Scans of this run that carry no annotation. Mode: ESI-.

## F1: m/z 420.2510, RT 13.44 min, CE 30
80.964  9
374.245  100
375.248  13

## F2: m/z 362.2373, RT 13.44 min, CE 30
79.956  1
92.672  2
96.958  1
362.238  100

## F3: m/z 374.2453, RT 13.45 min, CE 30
374.147  1
374.167  1
374.245  100
374.325  1
374.344  1

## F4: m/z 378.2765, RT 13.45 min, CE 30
275.151  21
333.229  100

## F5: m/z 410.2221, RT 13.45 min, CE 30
61.986  8
78.957  17
152.995  100
325.185  9
374.246  13
391.236  40
392.238  25

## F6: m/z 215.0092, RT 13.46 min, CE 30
59.012  1
144.008  1
197.080  1
215.009  100

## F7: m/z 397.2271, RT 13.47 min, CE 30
61.987  1
74.023  1
96.959  7
122.974  1
369.115  1
397.227  100

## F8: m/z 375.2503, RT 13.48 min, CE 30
55.938  2
83.096  2
125.156  2
234.205  3
375.248  100

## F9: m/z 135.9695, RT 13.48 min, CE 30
65.997  3
80.963  9
92.024  13
93.033  23
99.924  27
105.959  4
109.003  30
135.970  100

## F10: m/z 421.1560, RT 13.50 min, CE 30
80.964  100

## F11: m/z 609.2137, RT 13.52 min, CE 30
78.957  47
112.984  15
115.919  57
116.927  59
150.979  14
152.995  73
171.005  31
172.953  31
179.891  33
180.898  29
196.894  69
235.918  29
236.926  100
252.921  9
270.932  7
279.234  11
281.249  9
338.936  7
501.174  14
505.575  8
609.218  9

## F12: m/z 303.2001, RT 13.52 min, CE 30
79.956  88
125.034  6
303.201  100

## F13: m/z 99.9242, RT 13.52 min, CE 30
57.033  4
59.012  2
71.012  2
73.028  2
99.924  100

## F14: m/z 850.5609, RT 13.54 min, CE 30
78.957  5
152.994  4
168.042  12
224.069  8
229.195  9
255.233  100
256.237  5
279.234  17
283.242  36
297.245  8
298.245  6
303.233  23
327.233  55
328.236  4
480.310  9

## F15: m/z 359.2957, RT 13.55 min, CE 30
59.012  2
74.023  10
94.979  8
105.955  2
185.021  2
226.986  35
227.987  3
269.034  21
270.035  4
279.828  2
316.228  3
323.204  10
331.268  3
341.216  3
359.296  100

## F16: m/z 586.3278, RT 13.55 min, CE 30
61.987  100

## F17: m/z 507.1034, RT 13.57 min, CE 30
103.039  6
281.249  14
283.265  10
329.001  11
347.011  9
461.099  100
462.099  21

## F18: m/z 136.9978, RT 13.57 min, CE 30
65.997  12
93.033  76
99.924  27
109.003  100

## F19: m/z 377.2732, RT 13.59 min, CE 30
50.539  17
58.745  18
59.995  16
87.388  20
92.672  100
123.942  19
149.706  19

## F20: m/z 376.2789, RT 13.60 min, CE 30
59.934  17
62.797  18
71.333  17
82.756  17
90.378  22
92.624  17
92.672  100
103.813  20
120.589  17
215.323  20
292.090  19
299.864  21

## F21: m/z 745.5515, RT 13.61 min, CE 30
78.957  30
168.042  100
685.530  98
686.533  24

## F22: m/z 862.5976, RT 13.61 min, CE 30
78.957  7
152.995  6
168.042  8
229.195  15
283.238  66
283.266  40
284.244  5
293.213  21
311.223  79
327.233  100
328.238  8
339.200  16
405.061  4
443.898  5
474.336  19
483.891  4
492.346  56
685.821  5
759.430  5
780.366  4
833.044  5
834.352  5

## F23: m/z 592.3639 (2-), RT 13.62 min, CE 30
112.984  7
152.994  45
279.233  100
280.237  13
307.265  84
308.269  10
461.102  6

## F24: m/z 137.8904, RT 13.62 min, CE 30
65.997  9
93.033  29
94.028  3
99.924  7
109.003  44
110.006  2
111.007  2
111.018  3
137.890  100

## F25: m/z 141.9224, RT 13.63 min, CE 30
99.924  100
100.924  8
109.932  14
141.922  13

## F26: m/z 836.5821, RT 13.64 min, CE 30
59.012  7
78.957  16
152.995  32
177.164  5
229.196  14
283.243  59
283.266  29
284.270  25
285.271  4
303.234  6
327.233  100
328.237  15
377.247  6
448.320  18
466.330  52
467.335  5

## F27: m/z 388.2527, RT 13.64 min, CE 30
79.956  1
88.240  1
92.671  1
213.444  1
388.253  100

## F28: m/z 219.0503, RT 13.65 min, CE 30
62.091  30
88.038  67
100.033  39
146.081  45
154.947  42
162.056  44
172.957  100
173.044  63
175.112  75
200.986  43

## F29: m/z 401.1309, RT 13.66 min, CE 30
251.023  9
269.034  100
270.035  11
287.045  4

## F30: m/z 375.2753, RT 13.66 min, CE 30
55.015  6
76.958  6
83.915  6
115.141  7
291.092  82
292.093  12
359.154  100
360.156  11

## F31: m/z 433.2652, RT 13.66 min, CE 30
55.977  1
59.909  1
61.987  1
152.994  2
182.043  1
255.018  2
269.035  3
358.329  1
415.322  2
433.264  100

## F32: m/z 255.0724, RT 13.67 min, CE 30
57.033  51
59.012  100
76.991  44
94.979  56
119.049  63
131.964  48

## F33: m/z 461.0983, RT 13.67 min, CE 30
61.986  6
152.994  2
279.233  7
284.174  2
310.990  7
329.001  44
330.001  6
347.011  29
348.015  3
431.049  5
443.092  8
449.061  6
461.099  100

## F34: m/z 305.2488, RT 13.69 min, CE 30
59.012  3
68.024  4
191.068  16
305.249  100

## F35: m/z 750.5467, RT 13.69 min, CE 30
59.012  4
78.957  9
168.042  8
227.202  26
255.233  25
259.244  12
303.233  100
304.237  10
331.266  6
446.305  6
464.314  21

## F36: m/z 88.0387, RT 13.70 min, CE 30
59.012  4
71.012  3
88.039  100

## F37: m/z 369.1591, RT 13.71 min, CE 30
66.081  18
209.066  93
283.245  27
323.155  100

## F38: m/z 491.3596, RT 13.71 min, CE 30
433.264  100
434.265  19

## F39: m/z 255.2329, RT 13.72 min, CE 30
91.047  1
209.068  1
211.207  1
255.233  100

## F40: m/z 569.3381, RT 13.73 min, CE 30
224.069  12
283.265  100
284.268  36
391.235  15
508.341  8
509.345  6

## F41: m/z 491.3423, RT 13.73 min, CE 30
433.264  100
434.266  20

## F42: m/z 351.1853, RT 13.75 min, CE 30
88.039  19
147.084  20
191.068  10
307.123  100
308.125  14
335.154  87
336.157  19

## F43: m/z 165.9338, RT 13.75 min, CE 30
66.008  35
66.033  3
68.994  11
72.007  6
79.028  3
94.028  2
99.924  2
109.003  2
121.028  5
121.065  2
122.060  7
123.054  4
123.936  4
124.039  2
125.927  5
139.955  14
147.044  2
148.048  16
149.008  5
149.050  2
152.010  6
157.917  2
165.934  100

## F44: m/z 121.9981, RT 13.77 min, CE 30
65.997  52
66.033  11
94.028  100
94.979  11
95.012  31
121.998  34

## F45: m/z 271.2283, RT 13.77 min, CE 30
59.012  2
225.222  2
241.160  3
253.160  1
253.219  1
269.214  1
271.228  100

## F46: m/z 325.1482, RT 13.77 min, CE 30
63.961  48
177.095  100
306.216  30
307.220  9

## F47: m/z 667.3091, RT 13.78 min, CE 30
78.957  10
152.995  71
241.011  41
283.264  85
284.268  5
315.049  41
419.257  6
599.322  100
600.327  14

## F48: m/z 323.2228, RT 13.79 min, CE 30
261.224  4
305.213  100
306.216  12
323.223  14

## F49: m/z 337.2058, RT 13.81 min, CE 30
61.987  1
96.959  8
319.228  1
337.206  100

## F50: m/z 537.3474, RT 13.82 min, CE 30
253.217  74
433.264  100
434.266  15

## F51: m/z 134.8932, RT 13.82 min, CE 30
92.024  3
99.924  1
134.893  100

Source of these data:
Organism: Mus musculus
Mass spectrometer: Thermo Q Exactive Orbitrap
Sample: treatment: unilateral ischemia-reperfusion (UIR); time: day 21 after surgery; method: negative mode; material: kidney; strain: C57BL/6; surgery: UIR
Data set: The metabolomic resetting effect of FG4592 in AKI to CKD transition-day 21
